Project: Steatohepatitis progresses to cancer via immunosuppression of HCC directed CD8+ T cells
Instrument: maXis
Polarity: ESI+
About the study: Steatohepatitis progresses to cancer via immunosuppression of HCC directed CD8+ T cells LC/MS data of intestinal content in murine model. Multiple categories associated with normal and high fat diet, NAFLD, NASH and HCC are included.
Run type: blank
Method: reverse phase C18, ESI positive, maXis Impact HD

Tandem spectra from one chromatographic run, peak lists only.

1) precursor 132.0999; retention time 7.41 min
HIGH [> 30 %]: [86.0926 132.0981]
MID [5–30 %]: [87.0955 113.9633 114.0504 121.0339 122.0143]

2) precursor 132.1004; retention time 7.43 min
HIGH [> 30 %]: [86.0934 132.1002]
MID [5–30 %]: [84.0128 93.0184 112.0251 118.9834]

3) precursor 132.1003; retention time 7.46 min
HIGH [> 30 %]: [86.0931 132.0999]
MID [5–30 %]: [112.0266 113.9591]
LOW [≤ 5 %]: [98.0130]

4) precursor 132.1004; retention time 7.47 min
HIGH [> 30 %]: [86.0927 132.0996]
MID [5–30 %]: [76.0842 90.9006 104.0520 112.0290 113.9600]

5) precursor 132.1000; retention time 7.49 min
HIGH [> 30 %]: [86.0932 132.1003]
MID [5–30 %]: [94.0088 122.0197]
LOW [≤ 5 %]: [106.0199 113.9624 115.9629 123.9570 130.0894]

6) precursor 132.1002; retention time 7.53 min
HIGH [> 30 %]: [86.0939 132.1005]
MID [5–30 %]: [112.0251]
LOW [≤ 5 %]: [121.0313]

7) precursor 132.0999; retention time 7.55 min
HIGH [> 30 %]: [86.0938 132.1008]
MID [5–30 %]: [87.0975 109.0122 109.0293]
LOW [≤ 5 %]: [110.0188 122.0166]

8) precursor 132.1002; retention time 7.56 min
HIGH [> 30 %]: [86.0933 132.0995]
MID [5–30 %]: [87.0996 98.0041 113.9638]
LOW [≤ 5 %]: [112.0161 121.0346]

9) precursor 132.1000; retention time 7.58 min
HIGH [> 30 %]: [86.0930 132.1010]
MID [5–30 %]: [87.0989 112.0253 113.9664 114.0521 118.9814]
LOW [≤ 5 %]: [84.0518 112.9914]

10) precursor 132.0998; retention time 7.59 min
HIGH [> 30 %]: [86.0937 132.0985]
MID [5–30 %]: [107.0181 112.0301 121.0303 126.9976]
LOW [≤ 5 %]: [90.9465 113.9551 119.0141]

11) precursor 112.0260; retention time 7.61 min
HIGH [> 30 %]: [112.0263]
MID [5–30 %]: [78.9960 79.9931 80.9957 93.0151 97.0095 97.0863 98.0169 99.0144 100.9402 106.0125 107.0023]
LOW [≤ 5 %]: [97.1239 100.0201]

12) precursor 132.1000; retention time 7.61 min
HIGH [> 30 %]: [86.0929 132.0993]
MID [5–30 %]: [110.9919 112.0195 112.0317 113.9593 120.0229 121.9644]
LOW [≤ 5 %]: [103.9686]

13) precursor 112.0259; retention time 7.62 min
HIGH [> 30 %]: [112.0259]
MID [5–30 %]: [79.0134 80.0034 84.0110 88.0217 88.9488 88.9988 93.0185 97.0072 97.0253 98.0159 99.0159 101.0100 102.0063 103.0172 106.0233 106.9625 107.0192 110.0135]

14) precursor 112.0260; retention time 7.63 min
HIGH [> 30 %]: [112.0264]
MID [5–30 %]: [87.9994 89.0000 89.0229 90.0126 93.0198 94.0522 97.0086 99.0135 103.0202 106.0129 107.0105 109.0205 110.0160]
LOW [≤ 5 %]: [97.0234]

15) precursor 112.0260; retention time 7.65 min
HIGH [> 30 %]: [112.0262]
MID [5–30 %]: [88.0198 93.0170 97.0083 97.0245 98.0055 99.0184 102.0184 106.0141 107.0179 108.0103 109.0154 110.0140]

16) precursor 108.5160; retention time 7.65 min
HIGH [> 30 %]: [78.0006 86.0019 87.0081 90.9057 96.0078 99.9442]

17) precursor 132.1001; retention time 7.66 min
HIGH [> 30 %]: [86.0932 132.0998]
MID [5–30 %]: [83.9227 87.0920 121.0322]
LOW [≤ 5 %]: [88.0001 113.9596]

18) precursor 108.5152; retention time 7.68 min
HIGH [> 30 %]: [86.9974]
MID [5–30 %]: [95.0110 96.0062 99.9497]

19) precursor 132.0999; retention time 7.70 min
HIGH [> 30 %]: [86.0930 132.0991]
MID [5–30 %]: [120.0238]
LOW [≤ 5 %]: [98.9719 110.0142 113.9667 121.9660 127.9507]

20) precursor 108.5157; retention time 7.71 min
HIGH [> 30 %]: [86.0037 87.0024 96.0085]
MID [5–30 %]: [94.0147 95.0100 99.0095]

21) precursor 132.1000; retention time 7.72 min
HIGH [> 30 %]: [86.0933 132.0997]
MID [5–30 %]: [113.9604]
LOW [≤ 5 %]: [102.9091 112.9893]

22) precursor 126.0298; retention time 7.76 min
HIGH [> 30 %]: [84.9577]
MID [5–30 %]: [82.0108 84.9781 85.0439 120.9802 126.0280]

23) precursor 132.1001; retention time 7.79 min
HIGH [> 30 %]: [86.0926 132.0992]
MID [5–30 %]: [87.0968]
LOW [≤ 5 %]: [99.0166]

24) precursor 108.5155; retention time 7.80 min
HIGH [> 30 %]: [87.0000 96.0071]
MID [5–30 %]: [77.9959 86.0034 93.0159 99.0117 100.1113]

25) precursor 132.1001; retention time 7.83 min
HIGH [> 30 %]: [86.0940 132.1002]
MID [5–30 %]: [86.0772 113.9631]
LOW [≤ 5 %]: [98.0167 109.0165 121.9693]

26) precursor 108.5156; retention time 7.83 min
HIGH [> 30 %]: [87.0005 96.0066]
MID [5–30 %]: [85.0503]

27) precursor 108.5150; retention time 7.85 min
HIGH [> 30 %]: [87.0010]
MID [5–30 %]: [77.9954 86.0043 99.0103 104.0480]

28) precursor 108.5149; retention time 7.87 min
HIGH [> 30 %]: [77.9978 86.0040 87.0011 95.0073 96.0071 99.9465]

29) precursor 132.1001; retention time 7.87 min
HIGH [> 30 %]: [86.0928 132.1003]
MID [5–30 %]: [113.9603 123.9636]
LOW [≤ 5 %]: [75.0279 112.0238 115.9442]

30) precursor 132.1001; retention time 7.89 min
HIGH [> 30 %]: [86.0938 132.0991]
MID [5–30 %]: [87.0951 121.0392]

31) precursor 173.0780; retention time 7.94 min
HIGH [> 30 %]: [173.0786]
MID [5–30 %]: [86.9711 117.0230 132.9050 132.9590 133.9243 139.0192 149.9374 150.0095 154.1029 167.9498]

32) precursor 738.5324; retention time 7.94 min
HIGH [> 30 %]: [184.0716 480.2775 735.5689]
MID [5–30 %]: [86.0921 93.9867 126.0209 176.1156 184.0363 185.0751 355.2624 356.2662 362.0675 421.2316 462.2688 481.2809 482.2771 498.2956 499.2874 521.7743 732.9375 734.5632 736.5815]

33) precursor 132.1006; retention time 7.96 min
HIGH [> 30 %]: [86.0943 132.0985]
MID [5–30 %]: [87.0982 112.0211 119.0336 121.0323]

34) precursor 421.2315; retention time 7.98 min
HIGH [> 30 %]: [421.2375]
MID [5–30 %]: [99.9855 125.0037 127.0374 146.9811 212.0091 240.1618 265.0959 269.0216 281.3127 321.1424 322.1382 324.7601 330.9556 335.1904 349.2329 354.9499 357.2634 364.9258 365.8432 370.0406 376.2791]

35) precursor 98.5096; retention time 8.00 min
HIGH [> 30 %]: [87.0011 95.9920 96.0058 97.0069]

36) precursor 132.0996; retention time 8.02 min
HIGH [> 30 %]: [86.0936 132.1003]
MID [5–30 %]: [74.9276 101.0100 112.0163 113.9632]
LOW [≤ 5 %]: [121.9643]

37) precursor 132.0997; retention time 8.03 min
HIGH [> 30 %]: [86.0933 132.1004]
MID [5–30 %]: [113.9611]

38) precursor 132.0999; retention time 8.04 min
HIGH [> 30 %]: [86.0928 132.1004]
MID [5–30 %]: [86.0648 112.0275]
LOW [≤ 5 %]: [88.0700]

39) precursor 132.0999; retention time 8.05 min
HIGH [> 30 %]: [86.0938 132.1001]
MID [5–30 %]: [93.0194 113.9599]
LOW [≤ 5 %]: [82.0020 89.0095 112.0259 119.0105]

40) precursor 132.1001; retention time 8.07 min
HIGH [> 30 %]: [86.0942 132.0997]
MID [5–30 %]: [87.0948 90.9464 112.0282 113.9619]
LOW [≤ 5 %]: [115.0350 126.9201]

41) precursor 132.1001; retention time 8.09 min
HIGH [> 30 %]: [86.0939 132.1002]
MID [5–30 %]: [113.9596]
LOW [≤ 5 %]: [87.0956 100.0077 112.9896 120.0255]

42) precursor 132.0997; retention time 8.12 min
HIGH [> 30 %]: [86.0941 132.0991]
MID [5–30 %]: [87.0955 112.0282 113.9615 125.9521]

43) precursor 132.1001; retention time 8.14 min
HIGH [> 30 %]: [86.0931 132.1011]
MID [5–30 %]: [87.1006 90.9028 112.0119]
LOW [≤ 5 %]: [85.9941 86.0451 87.0598 107.0133 113.9449 113.9592]

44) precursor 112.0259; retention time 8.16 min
HIGH [> 30 %]: [88.0006 90.9984 97.0054 98.0187 107.0128 108.0271 109.0173 112.0271]
MID [5–30 %]: [79.9923 84.0100 97.0241 98.9412 99.0178 106.0267]

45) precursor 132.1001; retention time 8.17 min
HIGH [> 30 %]: [86.0945 132.1001]
MID [5–30 %]: [112.0267 113.9612]
LOW [≤ 5 %]: [90.9420 110.9082]

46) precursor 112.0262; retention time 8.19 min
HIGH [> 30 %]: [112.0259]
MID [5–30 %]: [81.0066 87.9992 91.0005 91.0104 93.0189 97.0075 98.0062 98.9862 100.1351 100.9408 102.1082 103.0214 106.0307 110.0152]

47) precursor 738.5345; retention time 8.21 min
HIGH [> 30 %]: [184.0731 480.2784 735.5697]
MID [5–30 %]: [126.0182 177.1262 184.0331 185.0736 337.2585 338.2577 355.2668 462.2686 481.2770 482.2613 498.2865 499.2925 734.5640 736.5751]
LOW [≤ 5 %]: [309.2630 408.0947 463.2702]

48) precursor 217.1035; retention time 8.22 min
HIGH [> 30 %]: [217.1048]
MID [5–30 %]: [80.9427 90.9741 111.0757 130.9993 139.9953 141.9740 149.0098 151.9359 151.9817 174.9488 177.0042 178.0084 181.0140 189.1165 194.9877 198.1411 199.9385]

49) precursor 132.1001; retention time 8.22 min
HIGH [> 30 %]: [86.0931 132.0991]
MID [5–30 %]: [93.0185 112.0272 113.9629 121.0283]
LOW [≤ 5 %]: [113.9280]

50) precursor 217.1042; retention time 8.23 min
HIGH [> 30 %]: [217.1035]
MID [5–30 %]: [90.9695 116.0042 131.0062 133.1013 136.9222 137.1268 146.9783 149.0085 152.9757 153.9341 159.0019 169.9523 170.0484 174.9612 176.9754 177.0076 187.0222 189.0756 190.0250 195.0187 202.1375]

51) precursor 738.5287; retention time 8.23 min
HIGH [> 30 %]: [184.0724 480.2759 735.5696]
MID [5–30 %]: [124.9961 126.0207 185.0739 203.1438 337.2548 355.2581 356.2645 462.2609 463.2671 481.2748 498.2856 695.5290 734.5595 736.5551]
LOW [≤ 5 %]: [249.1699 262.1110 479.3264 497.3628 680.2603]

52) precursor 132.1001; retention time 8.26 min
HIGH [> 30 %]: [86.0934 132.1008]
MID [5–30 %]: [87.0688 98.0173 108.9134 110.0212]
LOW [≤ 5 %]: [87.0950]

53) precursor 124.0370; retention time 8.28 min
HIGH [> 30 %]: [124.0369]
MID [5–30 %]: [84.9541]
LOW [≤ 5 %]: [116.9715]

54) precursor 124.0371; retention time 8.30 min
HIGH [> 30 %]: [124.0371]
LOW [≤ 5 %]: [107.0094 112.0254 113.9630 115.9626]

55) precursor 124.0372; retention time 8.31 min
HIGH [> 30 %]: [124.0363]
MID [5–30 %]: [80.0545 84.9619 100.0306 113.9613]
LOW [≤ 5 %]: [105.0700]

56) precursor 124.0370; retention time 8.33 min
HIGH [> 30 %]: [124.0375]
MID [5–30 %]: [114.0036]
LOW [≤ 5 %]: [78.0337 84.0529 99.9436 113.9608 122.0243]

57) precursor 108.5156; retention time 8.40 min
HIGH [> 30 %]: [87.0012 98.5096]
MID [5–30 %]: [96.0070 97.5151]

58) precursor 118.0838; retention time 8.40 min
HIGH [> 30 %]: [118.0839]
MID [5–30 %]: [98.0167 98.9874 99.8565 108.0379 112.0186]

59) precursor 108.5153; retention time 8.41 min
HIGH [> 30 %]: [86.9999]
MID [5–30 %]: [96.0064 98.0125 105.0106]

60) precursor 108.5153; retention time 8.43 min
HIGH [> 30 %]: [77.9952 86.9998 94.0163]
MID [5–30 %]: [99.0100]
